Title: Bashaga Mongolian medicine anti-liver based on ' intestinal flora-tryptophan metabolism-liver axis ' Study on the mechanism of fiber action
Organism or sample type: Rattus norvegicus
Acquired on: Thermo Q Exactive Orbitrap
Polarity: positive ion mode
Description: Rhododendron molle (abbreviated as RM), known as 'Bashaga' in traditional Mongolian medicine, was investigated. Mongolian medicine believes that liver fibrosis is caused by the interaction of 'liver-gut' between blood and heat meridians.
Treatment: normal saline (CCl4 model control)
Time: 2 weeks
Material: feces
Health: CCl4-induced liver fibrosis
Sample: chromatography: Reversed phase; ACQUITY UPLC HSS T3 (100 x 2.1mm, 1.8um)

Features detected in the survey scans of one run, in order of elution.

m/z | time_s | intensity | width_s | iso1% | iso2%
452.3948 | 662 | 2.0e6 | 8 | - | -
803.5119 | 662 | 1.8e6 | 8 | - | -
754.5312 | 662 | 1.7e6 | 6 | - | -
284.2949 | 662 | 1.6e6 | 11 | - | -
469.3261 | 662 | 1.5e6 | 11 | - | -
413.3238 | 662 | 1.3e6 | 8 | - | -
408.3686 | 662 | 1.1e6 | 6 | - | -
498.3643 | 662 | 9.7e5 | 8 | - | -
391.3418 | 662 | 8.2e5 | 6 | - | -
670.4672 | 662 | 3.4e5 | 10 | - | -
547.3459 | 662 | 3.4e5 | 8 | - | -
101.0715 | 662 | 2.9e5 | 15 | - | -
483.3084 | 664 | 1.8e6 | 6 | - | -
445.3316 | 664 | 1.3e6 | 8 | - | -
447.3438 | 664 | 1.2e6 | 8 | - | -
710.5053 | 664 | 1.0e6 | 8 | - | -
429.3365 | 664 | 8.9e5 | 8 | - | -
423.3623 | 664 | 8.5e5 | 21 | - | -
500.8425 | 664 | 8.5e5 | 8 | 68 | -
522.8559 | 664 | 8.2e5 | 13 | 89 | -
503.3199 | 664 | 4.8e5 | 8 | - | -
429.3734 | 664 | 2.6e5 | 21 | - | -
427.3200 | 664 | 2.6e5 | 13 | - | -
599.4250 | 666 | 1.1e6 | 8 | - | -
573.3177 | 666 | 2.1e5 | 13 | - | -
110.5222 | 669 | 1.5e6 | 13 | - | -
577.4114 | 669 | 1.4e6 | 8 | 84 | -
489.8208 | 669 | 1.4e6 | 8 | - | -
112.5201 | 669 | 7.6e5 | 13 | - | -
165.0912 | 669 | 4.9e5 | 8 | - | -
243.9419 | 669 | 2.8e5 | 8 | - | -
228.1963 | 669 | 2.4e5 | 11 | - | -
165.1137 | 669 | 2.4e5 | 30 | - | -
802.5884 | 671 | 2.3e6 | 6 | - | -
555.3982 | 671 | 2.3e6 | 8 | 71 | -
557.8758 | 671 | 1.5e6 | 8 | 60 | -
396.3475 | 671 | 1.4e6 | 13 | - | -
644.4578 | 671 | 5.2e5 | 40 | - | -
643.4909 | 671 | 5.0e5 | 24 | - | -
403.7482 | 671 | 2.6e5 | 19 | - | -
270.2793 | 671 | 2.6e5 | 15 | - | -
636.4869 | 671 | 2.4e5 | 23 | - | -
426.2335 | 671 | 2.4e5 | 75 | - | -
369.7921 | 671 | 2.4e5 | 24 | - | -
758.5619 | 673 | 2.3e6 | 6 | - | -
514.3515 | 673 | 2.0e6 | 6 | - | -
677.4975 | 673 | 1.3e6 | 17 | 47 | -
442.3015 | 673 | 3.6e5 | 85 | - | -
311.2580 | 673 | 3.5e5 | 13 | - | -
345.7061 | 673 | 1.9e5 | 21 | - | -
647.4858 | 675 | 1.4e6 | 21 | 41 | -
965.6395 | 675 | 9.2e5 | 6 | - | -
489.3580 | 675 | 7.2e5 | 11 | - | -
201.2354 | 675 | 6.0e5 | 13 | - | -
288.2170 | 675 | 4.0e5 | 42 | - | -
297.2425 | 675 | 3.3e5 | 28 | - | -
498.3279 | 675 | 2.7e5 | 26 | - | -
673.4643 | 675 | 2.4e5 | 25 | - | -
341.2299 | 675 | 2.0e5 | 26 | - | -
403.3574 | 677 | 2.2e6 | 9 | - | -
697.4497 | 677 | 1.7e6 | 9 | - | -
921.6127 | 677 | 1.4e6 | 11 | - | -
219.1745 | 677 | 1.0e6 | 9 | - | -
692.4944 | 677 | 1.0e6 | 9 | - | -
653.4227 | 677 | 7.5e5 | 13 | - | -
604.5272 | 677 | 5.9e5 | 11 | - | -
877.5857 | 679 | 2.0e6 | 6 | - | -
378.3370 | 679 | 1.9e6 | 6 | - | -
384.3473 | 679 | 1.7e6 | 13 | 25 | -
413.3416 | 679 | 1.6e6 | 13 | 30 | -
483.3821 | 679 | 1.5e6 | 9 | - | -
626.4837 | 679 | 1.3e6 | 6 | - | -
453.3343 | 679 | 8.5e5 | 13 | 43 | -
425.3780 | 679 | 6.3e5 | 17 | - | -
631.4908 | 679 | 6.2e5 | 36 | 49 | -
397.3492 | 679 | 4.1e5 | 15 | - | -
357.1472 | 679 | 4.0e5 | 15 | - | -
295.2269 | 679 | 2.8e5 | 26 | - | -
601.4448 | 679 | 2.7e5 | 17 | - | -
158.1542 | 679 | 2.5e5 | 43 | - | -
401.3419 | 679 | 2.3e5 | 13 | - | -
303.2725 | 679 | 1.8e5 | 32 | - | -
200.2658 | 679 | 1.8e5 | 15 | - | -
833.5594 | 681 | 2.3e6 | 6 | 45 | -
645.4703 | 681 | 2.2e6 | 28 | 43 | -
613.4443 | 681 | 1.9e6 | 13 | 53 | -
591.4604 | 681 | 1.8e6 | 9 | - | -
447.3472 | 681 | 1.7e6 | 17 | 27 | -
440.3263 | 681 | 1.6e6 | 15 | 35 | -
380.2094 | 681 | 1.3e6 | 15 | 20 | -
340.2848 | 681 | 9.7e5 | 9 | - | -
130.1546 | 681 | 8.7e5 | 40 | - | -
601.4795 | 681 | 8.5e5 | 11 | 44 | -
455.3139 | 681 | 8.0e5 | 13 | - | -
587.4109 | 681 | 7.8e5 | 15 | - | -
371.2405 | 681 | 5.9e5 | 17 | - | -
629.4748 | 681 | 4.9e5 | 19 | 40 | -
383.3311 | 681 | 4.5e5 | 11 | - | -
689.4951 | 681 | 4.3e5 | 6 | - | -
573.4511 | 681 | 4.2e5 | 15 | - | -
611.4647 | 681 | 3.7e5 | 21 | - | -
621.4705 | 681 | 3.7e5 | 26 | - | -
611.4283 | 681 | 2.9e5 | 9 | - | -
270.3004 | 681 | 2.5e5 | 17 | - | -
389.2489 | 681 | 2.2e5 | 24 | - | -
442.1248 | 681 | 1.9e5 | 13 | - | -
789.5336 | 683 | 2.2e6 | 6 | 59 | -
469.3290 | 683 | 1.4e6 | 11 | - | -
627.4602 | 683 | 8.7e5 | 39 | 48 | -
283.2633 | 683 | 8.2e5 | 6 | - | -
479.3499 | 683 | 6.5e5 | 13 | - | -
439.3577 | 683 | 5.2e5 | 11 | - | -
573.4130 | 683 | 4.8e5 | 15 | - | -
625.4441 | 683 | 4.2e5 | 17 | - | -
462.4636 | 683 | 3.2e5 | 28 | - | -
605.4770 | 683 | 3.1e5 | 24 | - | -
603.4981 | 683 | 2.4e5 | 13 | - | -
477.3578 | 683 | 2.4e5 | 11 | - | -
358.2953 | 683 | 2.1e5 | 26 | - | -
382.1862 | 683 | 1.8e5 | 15 | - | -
109.0229 | 686 | 1.6e6 | 9 | - | -
110.5222 | 686 | 1.5e6 | 9 | - | -
201.2352 | 686 | 6.0e5 | 11 | - | -
629.4384 | 686 | 3.2e5 | 11 | - | -
589.4825 | 686 | 2.8e5 | 11 | - | -
432.7690 | 686 | 2.6e5 | 30 | - | -
638.5352 | 686 | 2.0e5 | 24 | - | -
716.3709 | 686 | 1.8e5 | 26 | - | -
701.4803 | 688 | 1.7e6 | 7 | - | -
230.1401 | 688 | 4.2e5 | 135 | - | -
360.8573 | 688 | 3.5e5 | 19 | - | -
439.3198 | 688 | 3.3e5 | 24 | - | -
165.1137 | 688 | 2.3e5 | 19 | - | -
657.4541 | 690 | 1.1e6 | 6 | - | -
645.4121 | 690 | 9.2e5 | 13 | 52 | -
455.3496 | 690 | 5.6e5 | 9 | - | -
457.3312 | 690 | 4.5e5 | 15 | - | -
415.3573 | 690 | 4.2e5 | 21 | - | -
612.3228 | 690 | 3.2e5 | 43 | - | -
613.4271 | 692 | 1.6e6 | 6 | - | -
284.2949 | 692 | 1.2e6 | 9 | - | -
429.3732 | 692 | 3.4e5 | 21 | - | -
613.4800 | 692 | 2.5e5 | 13 | - | -
676.4841 | 692 | 2.4e5 | 9 | - | -
279.2320 | 694 | 2.3e6 | 11 | 24 | -
309.2789 | 694 | 1.4e6 | 9 | - | -
385.3831 | 694 | 8.6e5 | 28 | - | -
201.2354 | 694 | 7.5e5 | 15 | - | -
281.2477 | 694 | 7.4e5 | 9 | - | -
593.4780 | 694 | 7.0e5 | 28 | 21 | -
417.3001 | 694 | 5.7e5 | 9 | - | -
382.2437 | 694 | 3.3e5 | 68 | - | -
470.2759 | 694 | 3.3e5 | 64 | - | -
573.3176 | 694 | 3.0e5 | 28 | - | -
123.1171 | 694 | 2.5e5 | 23 | - | -
805.4850 | 694 | 2.2e5 | 32 | - | -
514.3229 | 694 | 2.1e5 | 24 | - | -
562.5201 | 694 | 2.0e5 | 11 | - | -
622.5044 | 694 | 2.0e5 | 21 | - | -
721.5768 | 694 | 1.7e5 | 19 | - | -
165.0912 | 696 | 6.2e5 | 11 | - | -
393.2978 | 696 | 5.6e5 | 11 | - | -
587.4671 | 696 | 5.0e5 | 49 | - | -
109.5221 | 696 | 3.4e5 | 15 | - | -
557.4452 | 696 | 2.8e5 | 11 | - | -
210.1573 | 696 | 2.1e5 | 32 | - | -
302.1858 | 696 | 2.0e5 | 21 | - | -
184.0839 | 696 | 1.5e5 | 15 | - | -
350.3417 | 698 | 9.4e5 | 9 | - | -
577.4822 | 698 | 4.4e5 | 28 | - | -
612.1821 | 698 | 2.4e5 | 23 | - | -
637.4413 | 698 | 1.9e5 | 21 | - | -
572.3650 | 698 | 1.8e5 | 43 | - | -
125.0713 | 698 | 1.7e5 | 51 | - | -
674.4684 | 698 | 1.7e5 | 32 | - | -
200.2278 | 701 | 2.1e6 | 96 | - | -
310.3107 | 701 | 7.3e5 | 6 | - | -
217.1956 | 701 | 3.5e5 | 23 | - | -
476.4106 | 701 | 2.6e5 | 11 | - | -
109.1017 | 701 | 2.4e5 | 19 | - | -
301.2892 | 701 | 2.2e5 | 17 | - | -
163.1483 | 701 | 2.0e5 | 19 | - | -
821.6023 | 701 | 1.4e5 | 11 | - | -
443.3524 | 703 | 1.7e6 | 9 | 34 | -
483.3444 | 703 | 1.2e6 | 9 | - | -
603.4613 | 703 | 2.6e5 | 21 | - | -
287.2733 | 703 | 1.5e5 | 26 | - | -
432.3595 | 705 | 1.9e6 | 13 | 34 | -
469.3294 | 705 | 1.6e6 | 13 | 36 | -
454.3417 | 705 | 1.2e6 | 11 | 40 | -
413.3418 | 705 | 1.1e6 | 11 | - | -
414.3477 | 705 | 6.9e5 | 9 | - | -
429.3366 | 705 | 5.6e5 | 9 | - | -
399.3990 | 705 | 5.4e5 | 24 | 37 | -
610.1848 | 705 | 5.2e5 | 30 | - | -
189.1641 | 705 | 2.9e5 | 24 | - | -
588.4701 | 705 | 2.3e5 | 24 | - | -
658.4732 | 705 | 2.1e5 | 28 | - | -
205.1953 | 705 | 2.0e5 | 17 | - | -
369.2622 | 705 | 1.7e5 | 21 | - | -
748.4468 | 705 | 1.6e5 | 21 | - | -
833.4796 | 705 | 1.4e5 | 13 | - | -
402.3451 | 707 | 6.3e5 | 13 | - | -
203.1798 | 707 | 2.9e5 | 21 | - | -
256.2637 | 709 | 1.4e6 | 8 | - | -
399.3261 | 709 | 9.7e5 | 8 | - | -
649.5013 | 709 | 3.2e5 | 9 | - | -
196.0173 | 709 | 2.8e5 | 17 | - | -
171.1000 | 709 | 2.0e5 | 24 | - | -
182.0094 | 709 | 1.9e5 | 30 | - | -
411.3626 | 711 | 2.1e6 | 9 | 28 | -
411.3263 | 711 | 1.0e6 | 6 | - | -
393.3519 | 711 | 5.4e5 | 17 | - | -
684.2034 | 711 | 2.2e5 | 24 | - | -
690.4029 | 711 | 1.8e5 | 13 | - | -
401.3418 | 713 | 1.8e6 | 13 | - | -
312.3263 | 713 | 1.6e6 | 13 | - | -
383.3311 | 713 | 7.2e5 | 9 | - | -
423.3238 | 713 | 6.7e5 | 13 | - | -
424.3275 | 713 | 5.7e5 | 11 | - | -
177.1640 | 713 | 3.9e5 | 13 | - | -
130.1673 | 713 | 2.8e5 | 49 | - | -
611.1850 | 713 | 2.7e5 | 26 | - | -
130.1991 | 713 | 1.5e5 | 75 | - | -
419.3521 | 716 | 1.5e6 | 11 | 34 | -
130.1542 | 716 | 1.1e6 | 39 | - | -
132.0354 | 716 | 7.9e5 | 26 | - | -
425.3419 | 716 | 7.0e5 | 9 | - | -
431.3525 | 716 | 5.9e5 | 9 | - | -
855.3711 | 716 | 4.6e5 | 36 | - | -
526.3954 | 716 | 3.0e5 | 24 | - | -
172.1527 | 716 | 2.9e5 | 30 | - | -
537.3953 | 716 | 2.1e5 | 15 | - | -
132.1021 | 716 | 2.0e5 | 58 | - | -
648.4882 | 716 | 2.0e5 | 11 | - | -
821.6028 | 716 | 2.0e5 | 30 | - | -
202.2383 | 716 | 1.9e5 | 36 | - | -
577.3197 | 716 | 1.9e5 | 24 | - | -
135.1170 | 716 | 1.8e5 | 24 | - | -
112.5200 | 718 | 8.0e5 | 39 | - | -
319.2635 | 718 | 4.9e5 | 15 | - | -
423.3623 | 718 | 4.4e5 | 9 | - | -
304.3002 | 718 | 3.5e5 | 24 | - | -
673.5297 | 718 | 2.2e5 | 11 | - | -
143.9590 | 718 | 2.2e5 | 64 | - | -
465.8213 | 718 | 2.0e5 | 32 | - | -
317.9578 | 718 | 2.0e5 | 15 | - | -
211.0104 | 718 | 1.8e5 | 45 | - | -
528.3181 | 718 | 1.8e5 | 30 | - | -
200.2556 | 720 | 3.7e5 | 49 | - | -
855.1209 | 720 | 3.5e5 | 45 | - | -
133.0332 | 720 | 2.7e5 | 43 | - | -
645.4118 | 722 | 6.0e5 | 19 | 58 | -
129.1470 | 722 | 3.8e5 | 68 | - | -
142.9914 | 722 | 3.7e5 | 43 | - | -
663.2837 | 722 | 2.4e5 | 19 | - | -
397.3467 | 724 | 6.2e5 | 9 | - | -
345.9096 | 724 | 1.6e5 | 17 | - | -
447.2871 | 726 | 1.9e6 | 6 | - | -
425.3049 | 726 | 1.5e6 | 6 | - | -
447.8774 | 726 | 8.0e5 | 56 | - | -
354.1912 | 726 | 5.8e5 | 83 | - | -
605.4222 | 726 | 4.9e5 | 17 | 43 | -
640.4573 | 726 | 3.4e5 | 9 | - | -
747.4421 | 726 | 3.2e5 | 28 | 37 | -
208.0210 | 726 | 3.1e5 | 15 | - | -
432.2668 | 726 | 2.8e5 | 13 | - | -
184.0177 | 726 | 2.3e5 | 24 | - | -
355.2456 | 726 | 2.2e5 | 32 | - | -
181.9495 | 726 | 2.2e5 | 15 | - | -
543.3215 | 726 | 2.2e5 | 15 | - | -
417.7454 | 726 | 2.2e5 | 19 | - | -
385.2926 | 726 | 2.0e5 | 34 | - | -
579.4598 | 728 | 1.0e6 | 6 | - | -
532.8552 | 728 | 6.8e5 | 47 | - | -
185.9891 | 728 | 3.4e5 | 17 | - | -
440.2859 | 728 | 3.1e5 | 11 | - | -
855.8717 | 728 | 2.4e5 | 19 | - | -
206.0037 | 728 | 1.7e5 | 43 | - | -
145.9807 | 731 | 3.2e5 | 41 | - | -
174.1279 | 731 | 3.2e5 | 45 | - | -
100.9572 | 731 | 2.5e5 | 11 | - | -
167.9864 | 731 | 1.8e5 | 34 | - | -
797.0796 | 731 | 1.6e5 | 30 | 136 | -
425.3781 | 733 | 1.6e6 | 26 | - | -
130.1543 | 733 | 1.3e6 | 60 | - | -
203.9713 | 733 | 1.3e6 | 47 | - | -
628.1945 | 733 | 1.2e6 | 9 | 51 | -
413.3411 | 733 | 6.3e5 | 11 | - | -
182.0225 | 733 | 4.2e5 | 28 | - | -
142.9835 | 733 | 4.2e5 | 17 | - | -
182.0180 | 733 | 4.1e5 | 45 | - | -
110.5221 | 733 | 3.9e5 | 9 | - | -
775.4368 | 733 | 2.6e5 | 34 | - | -
200.2164 | 733 | 2.5e5 | 43 | - | -
385.2562 | 733 | 2.3e5 | 21 | - | -
833.4787 | 733 | 2.2e5 | 17 | - | -
721.5055 | 733 | 2.2e5 | 30 | - | -
149.9309 | 733 | 1.9e5 | 28 | - | -
392.3844 | 733 | 1.9e5 | 17 | - | -
218.1389 | 733 | 1.9e5 | 38 | - | -
200.2620 | 733 | 1.8e5 | 39 | - | -
385.3466 | 735 | 1.4e6 | 24 | - | -
403.3574 | 735 | 8.7e5 | 9 | - | -
617.4754 | 735 | 3.4e5 | 28 | - | -
200.3127 | 735 | 3.0e5 | 38 | - | -
657.4698 | 735 | 2.9e5 | 43 | - | -
417.2092 | 735 | 2.8e5 | 45 | - | -
462.4631 | 735 | 2.7e5 | 36 | - | -
126.0665 | 735 | 2.6e5 | 13 | - | -
423.3622 | 737 | 2.1e6 | 13 | 44 | -
295.2632 | 737 | 1.6e6 | 9 | - | -
352.2847 | 737 | 1.5e6 | 9 | - | -
263.2372 | 737 | 9.3e5 | 6 | - | -
243.0025 | 737 | 8.0e5 | 49 | - | -
439.3184 | 737 | 7.5e5 | 6 | - | -
366.2639 | 737 | 5.7e5 | 6 | - | -
340.3573 | 737 | 4.5e5 | 9 | - | -
244.9978 | 737 | 3.4e5 | 41 | - | -
399.3258 | 737 | 2.9e5 | 13 | - | -
200.2033 | 737 | 2.3e5 | 28 | - | -
465.1653 | 737 | 1.9e5 | 13 | - | -
417.3364 | 739 | 5.9e5 | 9 | - | -
109.0228 | 739 | 5.1e5 | 13 | - | -
398.2415 | 739 | 3.3e5 | 17 | - | -
331.2674 | 739 | 2.0e5 | 23 | - | -
369.2618 | 739 | 1.9e5 | 11 | - | -
260.2220 | 739 | 1.9e5 | 34 | - | -
165.0912 | 741 | 1.7e6 | 8 | - | -
401.3417 | 741 | 1.1e6 | 9 | - | -
285.2424 | 741 | 7.6e5 | 6 | - | -
628.4634 | 741 | 3.3e5 | 51 | - | -
140.9852 | 741 | 2.3e5 | 26 | - | -
429.3737 | 743 | 1.7e6 | 13 | 34 | -
629.4752 | 743 | 1.4e6 | 38 | 42 | -
589.4830 | 743 | 1.3e6 | 17 | 27 | -
120.0259 | 743 | 1.3e6 | 47 | - | -
312.3262 | 743 | 7.9e5 | 11 | - | -
411.3258 | 743 | 7.3e5 | 8 | - | -
386.3501 | 743 | 4.4e5 | 17 | - | -
301.1257 | 743 | 4.2e5 | 36 | - | -
485.3592 | 743 | 3.6e5 | 8 | - | -
855.6212 | 743 | 3.6e5 | 11 | - | -
805.4842 | 743 | 2.6e5 | 19 | - | -
646.4162 | 743 | 2.6e5 | 11 | - | -
534.2970 | 743 | 2.3e5 | 11 | - | -
643.4903 | 743 | 2.1e5 | 15 | - | -
531.4080 | 746 | 1.7e6 | 11 | 29 | -
324.2325 | 746 | 7.3e5 | 6 | - | -
185.0077 | 746 | 3.4e5 | 17 | - | -
142.9913 | 746 | 3.3e5 | 23 | - | -
584.4210 | 746 | 2.8e5 | 13 | - | -
798.5687 | 746 | 1.7e5 | 13 | - | -
132.0354 | 748 | 9.0e5 | 26 | - | -
377.3202 | 748 | 6.3e5 | 9 | - | -
423.3249 | 748 | 5.0e5 | 17 | - | -
489.3550 | 748 | 1.9e5 | 11 | - | -
147.9839 | 748 | 1.9e5 | 17 | - | -
192.9446 | 750 | 1.4e6 | 92 | - | -
659.4856 | 750 | 6.1e5 | 19 | 56 | -
286.9064 | 750 | 4.5e5 | 30 | - | -
133.0329 | 750 | 3.1e5 | 17 | - | -
461.3629 | 750 | 2.2e5 | 15 | - | -
130.0654 | 750 | 1.9e5 | 15 | - | -
327.9324 | 750 | 1.5e5 | 9 | - | -
559.5177 | 752 | 1.7e6 | 32 | 43 | -
537.5358 | 752 | 1.5e6 | 19 | 29 | -
362.8997 | 752 | 1.4e6 | 62 | - | -
284.9109 | 752 | 1.3e6 | 30 | - | -
369.3518 | 752 | 1.1e6 | 13 | 25 | -
321.2792 | 752 | 6.8e5 | 6 | - | -
685.4944 | 752 | 4.6e5 | 6 | - | -
443.3522 | 752 | 4.4e5 | 19 | - | -
325.9372 | 752 | 4.0e5 | 17 | - | -
530.8126 | 752 | 3.5e5 | 23 | - | -
617.8322 | 752 | 2.5e5 | 38 | - | -
481.3657 | 752 | 2.5e5 | 9 | - | -
615.7900 | 752 | 2.5e5 | 32 | - | -
376.2597 | 752 | 2.2e5 | 11 | - | -
711.3825 | 752 | 1.3e5 | 21 | - | -
277.9222 | 754 | 1.5e6 | 62 | - | -
165.9911 | 754 | 3.8e5 | 53 | - | -
649.3759 | 754 | 1.8e5 | 11 | - | -
381.3517 | 756 | 1.4e6 | 13 | 22 | -
360.8573 | 756 | 5.1e5 | 36 | - | -
200.2583 | 756 | 4.2e5 | 13 | - | -
383.3311 | 756 | 3.7e5 | 8 | - | -
447.3839 | 756 | 3.4e5 | 9 | - | -
201.2509 | 756 | 2.3e5 | 17 | - | -
385.2928 | 756 | 2.3e5 | 15 | - | -
663.4539 | 758 | 1.3e6 | 21 | 48 | -
685.4349 | 758 | 8.6e5 | 17 | 40 | -
439.3188 | 758 | 6.2e5 | 9 | - | -
445.8347 | 758 | 5.7e5 | 41 | - | -
797.3308 | 758 | 4.9e5 | 13 | - | -
430.3766 | 758 | 4.4e5 | 11 | - | -
397.3831 | 758 | 4.2e5 | 13 | - | -
402.3487 | 758 | 4.0e5 | 9 | - | -
812.8284 | 758 | 3.5e5 | 13 | - | -
431.1886 | 758 | 3.4e5 | 19 | - | -
